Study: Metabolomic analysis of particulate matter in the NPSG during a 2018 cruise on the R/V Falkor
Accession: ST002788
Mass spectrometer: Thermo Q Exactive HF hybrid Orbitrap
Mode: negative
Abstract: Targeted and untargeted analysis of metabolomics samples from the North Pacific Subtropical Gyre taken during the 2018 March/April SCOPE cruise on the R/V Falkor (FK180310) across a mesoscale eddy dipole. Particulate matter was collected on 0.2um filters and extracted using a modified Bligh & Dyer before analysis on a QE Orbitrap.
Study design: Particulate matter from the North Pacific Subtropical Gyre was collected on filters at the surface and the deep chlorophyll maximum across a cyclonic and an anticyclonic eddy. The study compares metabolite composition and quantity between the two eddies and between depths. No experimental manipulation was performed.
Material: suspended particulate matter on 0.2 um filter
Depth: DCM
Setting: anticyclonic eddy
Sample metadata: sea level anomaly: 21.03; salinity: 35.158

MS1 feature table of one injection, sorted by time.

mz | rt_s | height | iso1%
108.038 | 1145 | 1.0e5 | -
61.027 | 1146 | 2.7e5 | -
214.933 | 1146 | 9.7e4 | -
61.115 | 1147 | 6.4e5 | -
60.870 | 1147 | 6.2e5 | -
152.046 | 1147 | 3.7e5 | -
144.056 | 1147 | 2.7e5 | -
146.035 | 1147 | 2.5e5 | -
96.008 | 1147 | 2.3e5 | -
216.089 | 1147 | 1.8e5 | -
60.974 | 1147 | 1.5e5 | -
94.004 | 1147 | 1.5e5 | -
184.062 | 1147 | 1.3e5 | -
133.059 | 1147 | 1.2e5 | -
89.023 | 1147 | 1.2e5 | -
188.057 | 1147 | 9.5e4 | -
123.019 | 1148 | 1.6e5 | -
61.010 | 1148 | 1.4e5 | -
67.029 | 1149 | 1.5e5 | -
105.959 | 1149 | 9.9e4 | -
203.093 | 1150 | 1.1e5 | -
173.977 | 1150 | 9.7e4 | -
188.954 | 1151 | 1.0e5 | -
248.922 | 1151 | 9.8e4 | -
60.974 | 1151 | 1.7e5 | -
110.043 | 1151 | 1.7e5 | -
85.028 | 1151 | 9.7e4 | -
61.003 | 1152 | 2.2e5 | -
198.956 | 1153 | 1.1e5 | -
123.901 | 1155 | 2.0e5 | -
172.976 | 1156 | 3.4e5 | -
133.051 | 1157 | 5.2e5 | -
125.035 | 1157 | 5.1e5 | -
93.008 | 1157 | 3.7e5 | -
111.019 | 1157 | 3.1e5 | -
94.004 | 1157 | 3.0e5 | -
113.035 | 1157 | 2.6e5 | -
67.029 | 1157 | 2.5e5 | -
150.030 | 1157 | 2.4e5 | -
202.073 | 1157 | 2.2e5 | -
140.046 | 1157 | 2.1e5 | -
104.024 | 1157 | 1.5e5 | -
96.056 | 1157 | 1.4e5 | -
108.039 | 1157 | 1.3e5 | -
184.062 | 1157 | 1.2e5 | -
164.082 | 1157 | 1.0e5 | -
227.317 | 1158 | 1.8e5 | -
157.015 | 1158 | 1.2e5 | -
114.985 | 1159 | 2.6e5 | -
69.008 | 1159 | 2.2e5 | -
60.979 | 1159 | 1.8e5 | -
135.030 | 1159 | 1.6e5 | -
108.056 | 1159 | 1.5e5 | -
98.035 | 1159 | 1.3e5 | -
112.039 | 1159 | 1.2e5 | -
125.899 | 1159 | 7.5e4 | -
107.024 | 1160 | 6.8e5 | -
108.019 | 1160 | 4.7e5 | -
107.043 | 1160 | 4.7e5 | -
98.024 | 1160 | 4.2e5 | -
162.067 | 1160 | 3.8e5 | -
159.067 | 1160 | 3.5e5 | -
186.078 | 1160 | 3.3e5 | -
238.949 | 1160 | 3.2e5 | -
99.019 | 1160 | 2.7e5 | -
118.941 | 1160 | 2.0e5 | -
174.067 | 1160 | 1.5e5 | -
100.039 | 1160 | 1.4e5 | -
280.906 | 1160 | 1.3e5 | -
129.091 | 1160 | 1.0e5 | -
116.024 | 1161 | 2.4e5 | -
139.050 | 1161 | 1.8e5 | -
185.082 | 1161 | 1.8e5 | -
110.043 | 1161 | 1.8e5 | -
228.089 | 1161 | 1.7e5 | -
249.970 | 1161 | 1.3e5 | -
89.013 | 1162 | 2.5e5 | -
133.040 | 1162 | 2.4e5 | -
191.057 | 1162 | 1.8e5 | -
94.029 | 1162 | 1.6e5 | -
119.060 | 1162 | 1.3e5 | -
182.955 | 1164 | 7.0e5 | -
206.937 | 1164 | 3.1e5 | -
80.964 | 1164 | 3.1e5 | -
98.966 | 1164 | 1.7e5 | -
277.130 | 1164 | 1.2e5 | -
213.073 | 1164 | 1.1e5 | -
196.935 | 1165 | 2.5e5 | -
208.953 | 1165 | 2.3e5 | -
120.019 | 1165 | 1.5e5 | -
219.087 | 1165 | 1.1e5 | -
61.004 | 1166 | 2.1e5 | -
304.921 | 1166 | 1.9e5 | -
182.962 | 1166 | 1.0e5 | -
158.975 | 1166 | 9.2e4 | -
239.923 | 1167 | 2.3e5 | -
60.957 | 1168 | 2.6e5 | -
247.912 | 1168 | 1.5e5 | -
300.894 | 1169 | 1.5e5 | -
484.836 | 1170 | 3.0e5 | -
379.875 | 1170 | 1.9e5 | -
107.037 | 1170 | 1.6e5 | -
123.019 | 1170 | 1.3e5 | -
204.970 | 1170 | 1.1e5 | -
451.852 | 1171 | 2.4e5 | -
60.974 | 1171 | 1.7e5 | -
140.933 | 1171 | 1.0e5 | -
181.958 | 1171 | 5.4e5 | -
259.920 | 1171 | 1.9e5 | -
365.884 | 1171 | 1.8e5 | -
81.014 | 1171 | 1.3e5 | -
394.851 | 1172 | 5.8e5 | -
292.906 | 1172 | 2.5e5 | -
123.901 | 1172 | 1.8e5 | -
557.817 | 1172 | 1.3e5 | -
345.888 | 1173 | 2.2e5 | -
380.871 | 1173 | 1.4e5 | -
459.860 | 1173 | 1.3e5 | -
590.803 | 1174 | 3.2e5 | 33
339.905 | 1174 | 1.2e5 | -
60.870 | 1175 | 6.0e5 | -
419.868 | 1176 | 3.2e5 | -
251.421 | 1177 | 3.9e5 | -
398.870 | 1177 | 2.5e5 | -
258.909 | 1177 | 2.1e5 | -
537.823 | 1177 | 1.7e5 | -
629.784 | 1177 | 1.5e5 | -
460.857 | 1177 | 1.5e5 | -
186.972 | 1177 | 1.1e5 | -
61.003 | 1178 | 2.8e5 | -
666.784 | 1178 | 2.2e5 | -
96.911 | 1178 | 2.0e5 | -
606.780 | 1178 | 1.7e5 | -
410.368 | 1179 | 6.1e5 | -
246.898 | 1179 | 4.2e5 | -
61.009 | 1179 | 1.8e5 | -
622.297 | 1179 | 1.4e5 | -
96.008 | 1180 | 2.6e5 | -
152.046 | 1180 | 1.9e5 | -
187.062 | 1180 | 1.8e5 | -
172.062 | 1180 | 1.7e5 | -
108.055 | 1180 | 1.2e5 | -
61.036 | 1180 | 2.4e5 | -
101.034 | 1180 | 1.7e5 | -
74.961 | 1181 | 2.3e5 | -
287.924 | 1181 | 2.3e5 | -
352.863 | 1182 | 3.4e5 | -
227.324 | 1182 | 1.8e5 | -
273.925 | 1182 | 1.7e5 | -
180.925 | 1183 | 5.1e5 | -
500.816 | 1184 | 2.9e5 | -
146.035 | 1184 | 2.5e5 | -
508.849 | 1184 | 2.5e5 | -
842.723 | 1184 | 2.1e5 | -
564.823 | 1184 | 1.9e5 | -
114.018 | 1184 | 1.6e5 | -
78.918 | 1184 | 1.3e5 | -
286.891 | 1185 | 3.8e5 | -
458.859 | 1186 | 6.0e5 | -
270.917 | 1186 | 2.7e5 | -
255.233 | 1186 | 2.2e5 | -
434.843 | 1187 | 4.7e5 | -
590.812 | 1187 | 4.1e5 | -
239.930 | 1187 | 3.3e5 | -
288.887 | 1187 | 2.1e5 | -
311.892 | 1188 | 6.6e5 | -
284.906 | 1188 | 3.0e5 | -
392.855 | 1188 | 2.5e5 | -
675.280 | 1188 | 2.1e5 | -
161.046 | 1188 | 2.1e5 | -
198.078 | 1188 | 1.2e5 | -
630.795 | 1189 | 2.6e5 | -
337.906 | 1189 | 2.4e5 | -
140.933 | 1189 | 1.6e5 | -
60.947 | 1190 | 3.5e5 | -
123.901 | 1190 | 1.9e5 | -
60.869 | 1191 | 6.5e5 | -
182.923 | 1191 | 1.5e5 | -
220.918 | 1191 | 1.5e5 | -
739.761 | 1192 | 2.1e5 | -
754.084 | 1192 | 1.9e5 | -
646.791 | 1192 | 1.6e5 | -
716.788 | 1192 | 1.6e5 | -
402.373 | 1192 | 1.6e5 | -
288.920 | 1193 | 2.2e5 | -
227.321 | 1194 | 3.0e5 | -
323.899 | 1194 | 2.7e5 | -
82.974 | 1194 | 2.1e5 | -
304.902 | 1195 | 4.4e5 | -
833.725 | 1195 | 1.9e5 | -
354.892 | 1196 | 3.2e5 | -
61.009 | 1196 | 1.8e5 | -
496.337 | 1197 | 6.0e5 | -
390.372 | 1197 | 5.9e5 | -
390.871 | 1197 | 5.8e5 | -
107.024 | 1197 | 4.8e5 | -
443.853 | 1197 | 4.3e5 | -
792.242 | 1197 | 3.3e5 | -
97.040 | 1197 | 3.3e5 | -
137.035 | 1197 | 2.6e5 | -
61.037 | 1197 | 2.2e5 | -
457.838 | 1197 | 2.2e5 | -
61.017 | 1197 | 5.5e5 | -
66.009 | 1197 | 4.6e5 | -
160.051 | 1197 | 2.4e5 | -
313.918 | 1197 | 2.0e5 | -
164.046 | 1197 | 1.6e5 | -
251.919 | 1198 | 2.7e5 | -
540.807 | 1198 | 1.6e5 | -
76.990 | 1198 | 1.6e5 | -
549.319 | 1199 | 4.7e5 | -
284.407 | 1199 | 3.4e5 | -
454.853 | 1199 | 3.0e5 | -
595.784 | 1199 | 2.4e5 | -
365.872 | 1199 | 2.1e5 | -
204.970 | 1200 | 2.7e5 | -
462.869 | 1200 | 2.2e5 | -
310.936 | 1200 | 1.8e5 | -
602.801 | 1201 | 3.3e5 | -
161.046 | 1201 | 3.0e5 | -
185.975 | 1201 | 2.5e5 | -
311.882 | 1201 | 2.4e5 | -
172.062 | 1201 | 2.2e5 | -
69.008 | 1201 | 2.0e5 | -
237.932 | 1201 | 1.7e5 | -
243.919 | 1201 | 1.3e5 | -
161.951 | 1201 | 1.2e5 | -
60.974 | 1202 | 2.0e5 | -
727.250 | 1202 | 1.9e5 | -
76.969 | 1202 | 1.7e5 | -
527.831 | 1203 | 2.3e5 | -
180.932 | 1204 | 2.5e5 | -
73.028 | 1204 | 1.6e5 | -
463.849 | 1205 | 5.2e5 | -
735.745 | 1205 | 3.4e5 | -
652.817 | 1205 | 1.9e5 | -
556.805 | 1205 | 7.1e5 | -
304.404 | 1205 | 5.9e5 | -
523.819 | 1205 | 5.8e5 | -
668.764 | 1205 | 4.8e5 | -
780.744 | 1205 | 4.3e5 | -
569.314 | 1205 | 3.8e5 | -
246.904 | 1205 | 3.6e5 | -
674.268 | 1205 | 3.5e5 | 59
681.753 | 1205 | 3.1e5 | -
648.767 | 1205 | 3.0e5 | -
568.304 | 1205 | 2.7e5 | -
588.300 | 1205 | 2.5e5 | -
95.985 | 1205 | 2.5e5 | -
504.324 | 1205 | 2.3e5 | -
72.968 | 1205 | 2.0e5 | -
326.852 | 1205 | 1.9e5 | -
376.882 | 1206 | 5.0e5 | -
284.898 | 1206 | 4.0e5 | -
432.816 | 1206 | 2.8e5 | -
514.819 | 1206 | 2.7e5 | -
821.719 | 1206 | 2.5e5 | -
524.806 | 1206 | 2.3e5 | -
60.957 | 1207 | 2.8e5 | -
74.961 | 1207 | 2.1e5 | -
470.837 | 1208 | 6.9e5 | -
138.066 | 1208 | 3.4e5 | -
454.853 | 1208 | 2.3e5 | -
312.893 | 1208 | 2.0e5 | -
75.008 | 1208 | 1.6e5 | -
141.965 | 1208 | 1.4e5 | -
503.824 | 1209 | 6.6e5 | -
121.051 | 1209 | 6.6e5 | -
150.066 | 1209 | 6.0e5 | -
65.997 | 1209 | 5.6e5 | -
123.055 | 1209 | 5.6e5 | -
93.008 | 1209 | 5.0e5 | -
121.040 | 1209 | 4.5e5 | -
90.009 | 1209 | 4.3e5 | -
189.078 | 1209 | 4.1e5 | -
159.067 | 1209 | 4.0e5 | -
108.019 | 1209 | 3.8e5 | -
96.008 | 1209 | 3.2e5 | -
133.040 | 1209 | 3.2e5 | -
162.067 | 1209 | 3.1e5 | -
111.019 | 1209 | 2.7e5 | -
187.062 | 1209 | 2.6e5 | -
146.071 | 1209 | 2.4e5 | -
610.824 | 1209 | 2.1e5 | -
164.046 | 1209 | 2.1e5 | -
485.855 | 1209 | 2.0e5 | -
67.029 | 1209 | 1.7e5 | -
114.018 | 1209 | 1.6e5 | -
288.896 | 1210 | 3.7e5 | -
99.019 | 1210 | 3.0e5 | -
157.123 | 1210 | 1.8e5 | -
644.745 | 1210 | 1.5e5 | -
101.060 | 1210 | 1.2e5 | -
98.024 | 1211 | 4.3e5 | -
312.876 | 1211 | 4.2e5 | -
610.791 | 1211 | 3.1e5 | -
363.860 | 1211 | 2.8e5 | -
841.708 | 1211 | 2.8e5 | -
538.781 | 1211 | 2.5e5 | -
369.387 | 1211 | 2.2e5 | -
207.953 | 1211 | 1.9e5 | -
670.761 | 1211 | 1.9e5 | -
139.974 | 1212 | 2.8e5 | -
60.974 | 1212 | 2.1e5 | -
82.974 | 1212 | 2.0e5 | -
206.937 | 1212 | 2.0e5 | -
143.107 | 1212 | 1.6e5 | -
182.931 | 1212 | 6.6e5 | -
410.867 | 1212 | 6.2e5 | -
822.719 | 1212 | 2.2e5 | -
610.290 | 1212 | 2.1e5 | -
376.371 | 1213 | 5.2e5 | -
516.832 | 1213 | 3.9e5 | -
747.747 | 1213 | 2.3e5 | -
409.357 | 1214 | 6.3e5 | -
356.873 | 1214 | 4.9e5 | -
418.841 | 1214 | 4.1e5 | -
769.772 | 1214 | 3.3e5 | -
767.416 | 1214 | 3.1e5 | -
568.303 | 1214 | 2.7e5 | -
471.836 | 1214 | 2.0e5 | -
337.905 | 1214 | 1.9e5 | -
342.883 | 1215 | 3.6e5 | -
750.759 | 1215 | 2.0e5 | -
782.073 | 1215 | 1.7e5 | -
258.909 | 1215 | 1.7e5 | -
701.751 | 1216 | 2.8e5 | -
472.809 | 1216 | 2.0e5 | -
243.919 | 1216 | 1.9e5 | -
694.265 | 1217 | 3.2e5 | -
251.919 | 1217 | 2.4e5 | -
443.354 | 1218 | 4.4e5 | -
622.296 | 1218 | 3.6e5 | -
575.789 | 1218 | 3.0e5 | -
177.946 | 1218 | 2.4e5 | -
314.917 | 1218 | 1.9e5 | -
675.778 | 1218 | 1.9e5 | -
283.264 | 1218 | 1.7e5 | -
450.842 | 1219 | 7.0e5 | -
516.333 | 1219 | 6.2e5 | -
564.796 | 1219 | 2.8e5 | -
830.050 | 1219 | 2.5e5 | -
897.705 | 1219 | 2.1e5 | -
788.734 | 1219 | 2.0e5 | -
237.932 | 1219 | 1.8e5 | -
576.802 | 1220 | 5.4e5 | -
747.746 | 1220 | 2.7e5 | -
670.761 | 1220 | 2.1e5 | -
272.901 | 1220 | 1.9e5 | -
568.303 | 1220 | 4.3e5 | -
549.818 | 1220 | 4.0e5 | -
682.766 | 1220 | 4.0e5 | -
457.838 | 1220 | 3.8e5 | -
724.773 | 1220 | 2.0e5 | -
61.002 | 1221 | 6.3e5 | -
768.736 | 1221 | 4.8e5 | -
458.832 | 1221 | 4.0e5 | -
352.868 | 1221 | 3.6e5 | -
794.731 | 1221 | 2.4e5 | -
557.307 | 1221 | 2.2e5 | -
545.820 | 1221 | 2.1e5 | -
249.977 | 1221 | 2.0e5 | -
297.923 | 1221 | 1.2e5 | -
206.911 | 1222 | 3.3e5 | -
822.719 | 1222 | 2.7e5 | -
704.106 | 1222 | 2.6e5 | -
91.021 | 1222 | 2.3e5 | -
284.408 | 1222 | 2.1e5 | -
157.123 | 1222 | 1.8e5 | -
81.014 | 1222 | 1.8e5 | -
708.767 | 1223 | 3.8e5 | -
833.722 | 1223 | 3.2e5 | -
845.224 | 1223 | 2.9e5 | -
681.754 | 1223 | 2.9e5 | -
185.971 | 1223 | 2.4e5 | -
310.935 | 1223 | 1.4e5 | -
71.982 | 1224 | 2.7e5 | -
514.820 | 1225 | 3.9e5 | -
124.982 | 1225 | 3.6e5 | -
661.451 | 1225 | 3.2e5 | -
588.300 | 1225 | 2.9e5 | -
622.795 | 1225 | 2.7e5 | -
780.232 | 1225 | 2.3e5 | -
728.262 | 1225 | 2.3e5 | -
855.723 | 1225 | 2.3e5 | -
747.247 | 1225 | 1.9e5 | -
860.046 | 1226 | 3.7e5 | -
202.073 | 1226 | 2.1e5 | -
95.024 | 1227 | 6.8e5 | -
107.024 | 1227 | 6.4e5 | -
357.386 | 1227 | 6.3e5 | -
66.009 | 1227 | 5.9e5 | -
111.055 | 1227 | 4.8e5 | -
123.055 | 1227 | 3.7e5 | -
138.066 | 1227 | 3.2e5 | -
704.766 | 1227 | 3.1e5 | -
351.874 | 1227 | 3.0e5 | -
270.917 | 1227 | 3.0e5 | -
67.029 | 1227 | 2.9e5 | -
111.019 | 1227 | 2.8e5 | -
